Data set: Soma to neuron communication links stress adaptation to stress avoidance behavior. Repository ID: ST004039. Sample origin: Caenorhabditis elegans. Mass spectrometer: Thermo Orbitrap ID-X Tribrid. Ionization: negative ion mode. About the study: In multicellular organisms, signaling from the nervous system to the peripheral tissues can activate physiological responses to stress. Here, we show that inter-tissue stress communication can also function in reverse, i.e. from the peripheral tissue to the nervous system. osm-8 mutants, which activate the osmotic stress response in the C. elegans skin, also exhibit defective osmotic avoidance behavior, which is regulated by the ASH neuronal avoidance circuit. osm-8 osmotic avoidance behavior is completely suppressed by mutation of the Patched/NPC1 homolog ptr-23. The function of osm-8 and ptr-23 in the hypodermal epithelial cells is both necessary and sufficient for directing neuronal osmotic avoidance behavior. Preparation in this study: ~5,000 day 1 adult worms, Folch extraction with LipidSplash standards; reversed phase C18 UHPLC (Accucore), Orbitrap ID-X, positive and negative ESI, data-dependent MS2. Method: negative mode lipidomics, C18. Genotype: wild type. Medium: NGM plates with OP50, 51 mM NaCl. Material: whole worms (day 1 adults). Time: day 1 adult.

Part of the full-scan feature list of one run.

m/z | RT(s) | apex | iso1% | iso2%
309.1706 | 1014 | 7.0e4 | - | -
457.2078 | 1014 | 6.6e4 | - | -
313.2020 | 1014 | 6.4e4 | - | -
383.2436 | 1014 | 6.1e4 | - | -
325.1292 | 1014 | 6.1e4 | - | -
257.2397 | 1014 | 6.1e4 | - | -
432.2317 | 1014 | 6.1e4 | - | -
561.2916 | 1014 | 6.0e4 | - | -
332.1431 | 1014 | 5.9e4 | - | -
385.1502 | 1014 | 5.6e4 | - | -
441.2128 | 1014 | 5.5e4 | - | -
273.1707 | 1014 | 5.4e4 | - | -
521.2603 | 1014 | 5.2e4 | - | -
746.5702 | 1016 | 3.9e5 | 50 | -
866.6483 | 1016 | 2.0e5 | - | -
782.6065 | 1016 | 1.7e5 | - | -
882.6582 | 1016 | 1.6e5 | - | -
801.6471 | 1016 | 1.4e5 | 56 | -
694.5259 | 1016 | 9.1e4 | - | -
329.2333 | 1016 | 8.2e4 | - | -
487.2183 | 1016 | 6.4e4 | - | -
491.2860 | 1016 | 6.2e4 | - | -
519.2444 | 1016 | 6.0e4 | - | -
397.2230 | 1016 | 5.9e4 | - | -
445.2803 | 1016 | 5.7e4 | - | -
972.6958 | 1018 | 3.1e5 | 55 | -
893.6677 | 1018 | 2.7e5 | - | -
794.6086 | 1018 | 2.2e5 | - | -
664.5888 | 1018 | 1.0e5 | - | -
451.2183 | 1018 | 7.1e4 | - | -
335.1711 | 1018 | 6.7e4 | - | -
330.1637 | 1018 | 5.2e4 | - | -
798.5628 | 1019 | 2.0e5 | - | -
822.6011 | 1021 | 5.0e5 | 58 | -
838.5934 | 1021 | 4.0e5 | 50 | -
682.5263 | 1021 | 1.7e5 | 37 | -
655.5075 | 1021 | 1.6e5 | 61 | -
989.7133 | 1021 | 1.0e5 | 53 | -
583.5670 | 1022 | 3.7e5 | 42 | -
757.6185 | 1022 | 2.9e5 | 59 | -
